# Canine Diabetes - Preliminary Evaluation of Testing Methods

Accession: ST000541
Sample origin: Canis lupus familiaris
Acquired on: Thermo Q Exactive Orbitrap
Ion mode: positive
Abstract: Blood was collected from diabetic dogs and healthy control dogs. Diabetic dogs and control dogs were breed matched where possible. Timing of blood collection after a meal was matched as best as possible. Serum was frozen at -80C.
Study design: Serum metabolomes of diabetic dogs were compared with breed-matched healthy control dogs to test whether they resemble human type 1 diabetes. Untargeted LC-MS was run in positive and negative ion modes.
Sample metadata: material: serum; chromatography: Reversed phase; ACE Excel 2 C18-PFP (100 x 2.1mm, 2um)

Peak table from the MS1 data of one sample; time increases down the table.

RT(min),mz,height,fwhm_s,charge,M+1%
1.76,230.0451,2.3e5,3,-,-
1.76,259.0918,6.9e5,2,1,11
1.76,84.0443,5.1e5,4,1,5
1.76,109.0284,4.9e5,4,-,-
1.76,229.9740,4.5e5,3,1,8
1.76,190.0818,3.4e5,3,-,-
1.76,178.5414,3.2e5,2,2,12
1.76,214.0017,2.8e5,4,-,-
1.76,114.0206,2.3e5,3,-,-
1.77,143.5390,5.6e5,3,-,-
1.77,123.0258,4.9e5,3,-,-
1.77,100.0231,4.9e5,3,-,-
1.77,125.5285,2.5e5,4,-,-
1.77,145.1332,3.5e5,3,-,-
1.77,146.0416,2.6e5,4,-,-
1.77,135.0356,2.0e5,3,-,-
1.78,226.0791,1.9e5,3,-,-
1.78,142.0973,7.2e5,3,1,7
1.81,200.0913,9.8e5,4,1,9
1.82,129.0546,2.5e5,39,-,-
1.84,168.0652,8.1e5,3,1,8
1.85,172.9425,2.4e5,25,-,-
1.85,150.0542,1.7e5,3,-,-
1.85,114.0549,7.3e5,5,1,7
1.85,215.0157,2.6e5,4,1,11
1.85,195.9583,2.5e5,26,-,-
1.86,210.0604,4.8e5,4,1,7
1.86,154.0472,4.0e5,4,1,7
1.86,145.5126,3.7e5,4,-,-
1.86,147.0286,2.2e5,4,-,-
1.86,129.0181,3.8e5,4,1,7
1.87,121.0719,2.3e5,10,-,-
1.90,175.0022,3.4e5,7,-,-
1.90,134.5117,1.7e5,3,-,-
1.91,170.0479,3.3e5,3,-,-
1.91,135.0108,2.7e5,3,-,-
1.91,125.5064,2.2e5,3,-,-
1.91,188.1277,1.8e5,4,-,-
1.95,128.0704,1.1e6,4,1,7
1.95,273.0835,3.4e5,3,1,10
1.95,109.0759,2.9e5,4,-,-
1.95,116.1069,1.7e5,5,-,-
1.96,138.0427,4.8e5,3,-,-
1.96,152.0703,6.1e5,4,1,9
1.97,197.9843,1.1e6,4,1,7
1.97,121.0283,1.1e6,4,-,-
1.97,205.0015,1.8e5,4,-,-
1.97,110.0220,1.7e5,4,-,-
1.98,131.0176,7.7e5,3,-,-
1.98,125.0208,1.2e6,4,1,5
1.98,100.5151,7.5e5,4,-,-
1.98,186.9910,5.6e5,4,1,7
1.98,112.0231,4.9e5,4,-,-
1.98,115.0066,4.3e5,4,-,-
1.98,147.0025,2.1e5,4,-,-
2.01,131.0814,9.3e5,4,1,6
2.02,181.1080,3.0e5,4,1,7
2.02,161.0239,6.6e5,3,1,4
2.02,156.0688,2.7e5,3,-,-
2.02,139.0424,2.5e5,3,-,-
2.02,127.5220,1.7e5,3,-,-
2.03,121.0318,2.5e5,3,-,-
2.03,153.0631,1.6e5,5,-,-
2.04,157.0969,2.0e5,4,-,-
2.07,149.0183,5.7e5,3,-,-
2.07,226.0817,2.7e5,3,1,10
2.07,263.0206,2.4e5,3,-,-
2.07,184.0277,2.2e5,4,-,-
2.07,177.0866,2.0e5,3,-,-
2.07,167.0290,2.0e5,4,-,-
2.07,113.5326,1.7e5,4,-,-
2.07,124.0280,6.5e5,3,-,-
2.07,176.0514,6.3e5,2,2,15
2.07,293.0536,3.1e5,3,1,13
2.07,188.0914,2.8e5,3,-,-
2.07,133.5349,2.2e5,2,-,-
2.07,161.0118,1.9e5,3,-,-
2.07,233.0595,1.9e5,2,-,-
2.08,110.5282,7.7e5,3,-,-
2.08,144.5411,6.1e5,3,-,-
2.08,101.5229,4.1e5,3,-,-
2.08,247.0483,3.5e5,3,-,-
2.08,124.0505,3.5e5,4,-,-
2.08,135.5360,2.0e5,3,-,-
2.08,166.0173,1.7e5,4,-,-
2.08,99.0203,1.6e5,3,-,-
2.08,207.0172,5.8e5,4,1,6
2.08,193.0284,2.3e5,4,-,-
2.08,184.9923,1.7e5,4,-,-
2.09,515.2090,7.6e5,2,1,23
2.09,280.0897,4.9e5,4,1,13
2.11,188.0349,1.8e5,3,-,-
2.11,485.1983,3.2e5,2,1,20
2.11,166.0529,2.4e5,3,-,-
2.12,182.0300,1.7e5,3,-,-
2.13,455.1878,8.9e5,2,1,20
2.15,477.1695,4.7e5,2,1,24
2.15,142.0856,3.9e5,3,-,-
2.15,190.0708,1.7e5,3,-,-
2.15,127.0389,6.1e5,10,-,-
2.15,135.9453,2.6e5,61,-,-
2.15,161.0994,2.1e5,2,-,-
2.16,70.0125,1.1e6,57,-,-
2.16,81.5206,9.1e5,9,-,-
2.16,469.1720,1.8e5,2,-,-
2.16,216.0537,6.8e5,4,-,-
2.16,190.1178,5.3e5,3,-,-
2.17,70.0126,1.1e6,6,-,-
2.17,83.0603,1.0e6,8,-,-
2.17,263.1957,3.6e5,2,-,-
2.17,87.0934,2.4e5,3,-,-
2.18,176.0656,3.3e5,4,-,-
2.18,232.0264,2.6e5,4,-,-
2.18,347.1475,1.9e5,3,-,-
2.18,432.2370,1.9e5,2,-,-
2.18,154.0469,8.2e5,4,-,-
2.18,79.5195,2.0e5,2,-,-
2.18,234.0645,1.6e5,3,-,-
2.19,75.0311,1.8e5,3,-,-
2.19,90.0549,4.7e5,6,-,-
2.19,152.0315,6.6e5,4,-,-
2.20,131.9454,4.0e5,2,-,-
2.20,242.0814,1.3e6,5,-,-
2.20,88.0392,2.9e5,5,-,-
2.21,208.0636,3.1e5,3,-,-
2.21,146.0809,2.5e5,6,-,-
2.21,129.0549,1.6e5,16,-,-
2.22,221.0916,3.8e5,3,-,-
2.22,160.1331,1.7e5,4,-,-
2.24,117.5179,6.6e5,3,-,-
2.24,132.1440,2.0e5,1,-,-
2.24,108.5125,5.5e5,3,-,-
2.24,129.0259,3.9e5,2,-,-
2.24,174.9911,2.6e5,3,-,-
2.24,102.0549,1.8e5,15,-,-
2.24,120.0205,5.7e5,3,-,-
2.24,119.0338,2.7e5,4,-,-
2.24,213.9790,1.6e5,3,-,-
2.25,105.0367,2.5e5,3,-,-
2.25,202.9851,1.8e5,5,-,-
2.26,84.0808,2.2e5,5,-,-
2.26,244.0922,9.0e5,3,1,11
2.26,140.0229,7.5e5,3,-,-
2.27,261.0275,2.4e5,3,-,-
2.27,151.5309,1.7e5,3,-,-
2.27,113.0708,3.0e5,4,1,10
2.27,183.0411,2.4e5,2,2,15
2.28,153.0631,4.0e5,4,-,-
2.28,266.0741,3.6e5,3,1,10
2.28,101.5229,1.2e6,5,-,-
2.28,124.0279,1.0e6,3,-,-
2.28,145.0429,4.6e5,3,-,-
2.28,184.0278,3.5e5,5,-,-
2.28,253.0656,2.9e5,3,-,-
2.28,161.0118,2.8e5,4,-,-
2.28,202.0383,2.5e5,5,-,-
2.28,97.9913,2.1e5,11,-,-
2.28,246.0054,1.9e5,4,-,-
2.28,173.0292,1.8e5,5,-,-
2.29,247.0483,6.8e5,3,-,-
2.29,293.0537,6.5e5,3,1,11
2.29,233.0594,4.6e5,3,1,10
2.29,265.0589,3.2e5,3,-,-
2.29,200.0002,2.8e5,4,-,-
2.29,193.0284,2.6e5,5,-,-
2.29,99.0203,2.4e5,3,-,-
2.29,263.0207,2.3e5,3,-,-
2.29,179.0223,2.3e5,4,-,-
2.29,190.0450,2.2e5,5,-,-
2.29,119.5335,2.0e5,4,-,-
2.29,149.0183,1.0e6,3,1,5
2.29,133.5349,7.3e5,3,-,-
2.29,230.0330,2.8e5,5,-,-
2.29,195.0241,1.7e5,5,-,-
2.30,167.0292,3.7e5,5,-,-
2.30,153.5464,3.5e5,3,-,-
2.30,143.0013,2.3e5,4,-,-
2.30,92.5175,2.3e5,5,-,-
2.30,184.9922,1.9e5,5,-,-
2.30,122.5379,4.7e5,5,-,-
2.30,111.0299,2.6e5,5,-,-
2.30,171.0624,2.3e5,3,-,-
2.30,191.0397,2.3e5,5,1,15
2.30,166.0173,2.0e5,5,-,-
2.30,135.0297,1.8e5,4,-,-
2.31,113.5326,1.7e5,5,-,-
2.33,169.0580,7.2e5,3,1,6
2.34,129.0657,1.3e6,4,1,6
2.34,164.9480,1.7e5,17,-,-
2.36,86.0600,3.1e5,8,-,-
2.37,157.9734,2.1e5,15,-,-
2.38,100.0328,3.1e5,8,-,-
2.38,83.0216,2.8e5,12,-,-
2.38,166.9860,1.7e5,7,-,-
2.39,161.9688,1.8e5,16,-,-
2.40,91.0274,5.4e5,9,-,-
2.41,127.0388,6.6e5,204,1,5
2.41,99.0032,3.0e5,10,-,-
2.41,203.1386,7.0e5,2,1,10
2.42,91.1130,2.7e5,1,-,-
2.42,118.9425,1.2e6,266,-,-
2.42,134.1172,1.7e5,2,-,-
2.43,79.5195,1.6e5,1,-,-
2.43,164.1467,2.5e5,2,-,-
2.43,96.1591,1.0e6,2,-,-
2.43,140.1516,2.7e5,2,-,-
2.44,81.5206,7.7e5,9,-,-
2.44,175.0219,2.9e5,2,-,-
2.44,176.0657,4.9e5,6,-,-
2.45,75.0311,4.9e5,1,-,-
2.45,139.1278,1.9e5,2,-,-
2.45,176.0908,1.9e5,4,-,-
2.45,73.0281,2.4e5,2,-,-
2.45,110.0088,2.1e5,2,-,-
2.45,285.1784,1.7e5,2,-,-
2.46,137.1182,8.2e5,5,-,-
2.46,263.1956,6.8e5,4,-,-
2.46,234.0645,3.2e5,4,-,-
2.46,432.2375,4.2e5,3,-,-
2.46,160.1030,3.8e5,5,-,-
2.46,75.0311,4.1e5,2,-,-
2.46,347.1476,4.0e5,4,-,-
2.46,213.0364,3.7e5,3,-,-
2.46,191.0547,3.6e5,3,-,-
2.46,232.0263,3.3e5,6,-,-
2.46,87.0933,2.4e5,2,-,-
2.47,301.1423,1.7e5,3,-,-
2.47,216.0537,9.2e5,6,-,-
2.48,141.0909,1.6e5,9,-,-
2.48,132.2609,9.8e5,1,-,-
2.48,83.0603,8.6e5,11,-,-
2.48,131.9444,6.1e5,3,-,-
2.48,126.9896,1.9e5,226,-,-
2.48,128.0705,1.6e5,204,-,-
2.48,119.0895,1.6e5,114,-,-
2.49,88.0230,1.2e6,2,-,-
2.49,188.0541,7.8e5,5,-,-
2.49,75.0312,3.1e5,2,-,-
2.52,139.9631,3.9e5,305,-,-
2.53,245.1854,2.4e5,4,-,-
2.53,132.1438,9.0e5,2,-,-
2.53,83.0215,1.6e5,2,-,-
2.55,144.9919,2.0e5,214,-,-
2.55,132.2588,1.8e5,1,-,-
2.56,132.1408,3.8e5,1,-,-
2.56,83.0216,2.6e5,1,-,-
2.57,79.5195,1.6e5,2,-,-
2.59,157.0969,5.5e5,4,1,9
2.60,130.0863,4.6e5,4,1,7
2.60,88.0757,1.8e5,53,-,-
2.61,128.1069,2.1e5,8,-,-
2.64,294.1540,7.6e5,6,1,15
2.65,110.0600,1.7e5,6,-,-
2.66,100.0392,1.9e5,198,-,-
2.67,226.0833,4.9e5,4,1,9
2.67,181.0257,2.4e5,4,-,-
2.68,203.0075,5.9e5,4,1,6
2.68,198.0521,1.8e5,4,-,-
2.75,245.0762,1.8e5,4,1,12
2.75,113.0345,5.1e5,4,-,-
2.82,126.0660,9.7e5,4,1,5
2.82,280.0897,1.8e5,4,1,12
2.83,121.0396,4.8e5,4,-,-
2.83,158.1537,3.5e5,6,-,-
2.85,202.1069,2.0e5,5,1,10
2.88,116.1069,8.7e5,6,1,7
2.88,157.9736,2.1e5,204,-,-
2.93,294.1539,1.3e6,5,1,13
2.95,188.1277,7.1e5,6,-,-
2.99,194.0842,6.0e5,4,1,10
3.00,151.0390,5.8e5,5,1,9
3.00,79.5195,1.6e5,46,-,-
3.10,156.0653,1.7e5,5,-,-
3.14,131.0701,2.3e5,10,-,-
3.15,214.1180,5.9e5,5,1,9
3.16,113.0596,5.8e5,10,-,-
3.16,153.0519,5.4e5,7,1,8
3.18,171.1488,2.6e5,25,-,-
3.22,83.0216,3.7e5,44,-,-
3.28,194.0841,6.2e5,5,-,-
3.31,129.0549,1.7e5,195,-,-
3.31,143.9585,1.6e5,201,-,-
3.34,171.0745,8.2e5,4,-,-
3.34,83.0604,7.5e5,7,-,-
3.34,142.0955,4.9e5,4,-,-
3.34,266.0328,4.4e5,5,1,13
3.34,119.0490,3.8e5,4,-,-
3.34,147.0438,3.7e5,4,1,10
3.34,162.0071,2.0e5,192,-,-
3.34,107.0487,1.9e5,5,1,8
3.34,123.0439,8.6e5,5,1,8
3.34,210.0828,3.6e5,3,-,-
3.34,208.0996,3.2e5,4,1,9
3.34,220.0366,1.8e5,3,-,-
3.34,187.0973,1.7e5,4,-,-
3.36,184.0858,6.1e5,4,1,9
3.37,146.1174,2.2e5,5,-,-
3.38,83.0216,2.8e5,5,-,-
3.42,146.0809,2.0e5,9,-,-
3.49,156.0419,1.8e5,111,-,-
3.51,186.1121,2.1e5,5,1,11
3.51,181.0525,1.8e5,8,-,-
3.54,105.0032,2.7e5,69,-,-
3.54,175.0397,1.7e5,5,-,-
3.58,282.1191,4.2e5,5,1,11
3.63,169.0468,2.0e5,5,-,-
3.63,147.0648,1.9e5,5,1,9
3.67,159.1126,2.0e5,5,-,-
3.76,144.0653,3.9e5,8,1,8
3.78,221.0915,4.2e5,5,1,11
3.90,204.1338,3.6e5,6,1,9
4.00,101.0597,4.5e5,10,1,8
4.03,141.0519,3.7e5,5,1,6
4.17,172.0965,2.5e5,6,1,8
4.20,173.0781,8.2e5,6,1,6
4.20,151.0962,3.5e5,5,1,7
4.24,155.0812,3.8e5,7,1,8
4.31,79.5195,1.6e5,63,-,-
4.38,106.9919,2.5e5,190,-,-
4.45,83.0604,5.1e5,15,-,-
4.45,226.1043,5.8e5,9,1,10
4.60,134.9866,2.7e5,190,-,-
4.64,79.5195,1.7e5,94,-,-
4.65,173.0431,2.9e5,7,1,7
4.65,151.0612,2.3e5,7,-,-
4.71,128.0191,4.9e5,214,-,-
4.79,126.9980,4.3e5,193,-,-
4.82,139.9820,7.2e5,247,-,-
4.82,161.9689,1.9e5,199,-,-
4.82,97.0076,1.7e5,186,-,-
4.89,105.0032,2.9e5,121,-,-
4.89,125.0024,2.7e5,188,-,-
4.89,152.9972,2.3e5,188,-,-
4.89,164.9478,2.2e5,188,-,-
4.94,99.0033,3.8e5,190,-,-
4.95,100.0756,1.9e5,19,-,-
4.96,136.9530,1.0e6,259,-,-
4.96,130.9651,9.4e5,197,-,-
4.97,116.9661,5.5e5,199,-,-
5.12,83.0216,4.5e5,137,-,-
5.17,113.0960,1.8e5,8,-,-
5.18,171.0988,2.9e5,7,-,-
5.20,162.1121,2.1e5,7,1,10
5.29,121.0719,1.7e5,80,-,-
5.36,120.9807,1.3e6,186,-,-
5.36,166.9860,2.9e5,179,-,-
5.36,148.9756,1.3e6,186,-,-
5.57,130.0497,2.9e5,10,-,-
5.57,222.0789,8.0e5,8,1,11
5.59,152.0703,3.9e5,7,1,10
5.63,136.0613,8.0e5,6,1,6
5.63,290.0851,1.0e6,7,1,11
5.63,270.1076,1.8e5,6,-,-
5.73,120.0386,2.5e5,5,-,-
5.73,117.5360,2.2e5,5,-,-
5.73,129.0439,2.6e5,6,-,-
5.79,148.0182,1.8e5,223,-,-
5.81,122.0191,5.4e5,223,-,-
5.81,160.0350,2.8e5,5,2,11
5.82,130.0497,3.3e5,6,1,7
5.82,244.0607,1.9e5,5,1,9
5.82,151.0297,1.8e5,5,2,18
5.85,247.1282,5.9e5,4,-,-
5.86,120.0235,4.1e5,237,-,-
5.86,150.0139,5.8e5,80,-,-
5.88,183.9883,1.7e5,40,-,-
5.91,128.6408,1.6e5,5,-,-
5.91,431.3866,6.5e5,6,1,27
5.91,157.1697,5.3e5,5,1,10
5.91,130.0078,3.1e5,264,-,-
5.91,140.1431,2.5e5,5,1,13
5.91,180.9893,1.8e5,59,-,-
5.94,227.1384,1.8e5,5,1,15
5.95,129.0439,6.7e5,5,-,-
5.95,120.0386,2.0e5,5,-,-
5.96,272.0869,2.4e5,3,-,-
5.96,140.0452,2.7e5,3,-,-
6.00,90.0551,3.6e5,27,-,-
6.07,99.0138,1.6e5,3,-,-
6.07,307.0428,2.0e5,5,1,16
6.08,248.1486,7.4e5,2,1,12
6.08,332.2483,3.7e5,3,-,-
6.08,140.0814,3.4e5,2,1,5
6.08,204.0526,1.8e5,2,-,-
6.08,271.1031,1.7e5,3,-,-
6.09,314.1448,3.1e5,3,1,14
6.09,195.0472,2.3e5,3,2,23
6.09,369.0123,1.7e5,2,1,10
6.09,138.0427,1.2e6,2,1,4
6.09,163.0261,9.4e5,3,2,11
6.09,308.5739,4.5e5,2,2,34
6.09,133.0493,4.2e5,3,1,4
6.09,353.0392,4.1e5,3,1,13
6.09,422.1009,3.2e5,2,2,56
6.09,288.0606,2.5e5,2,2,26
6.09,556.1412,1.7e5,2,2,49
6.09,297.0654,1.6e5,2,2,25
6.09,154.0207,3.3e5,3,-,-
6.09,328.1242,3.1e5,2,1,17
6.09,157.0831,2.9e5,4,-,-
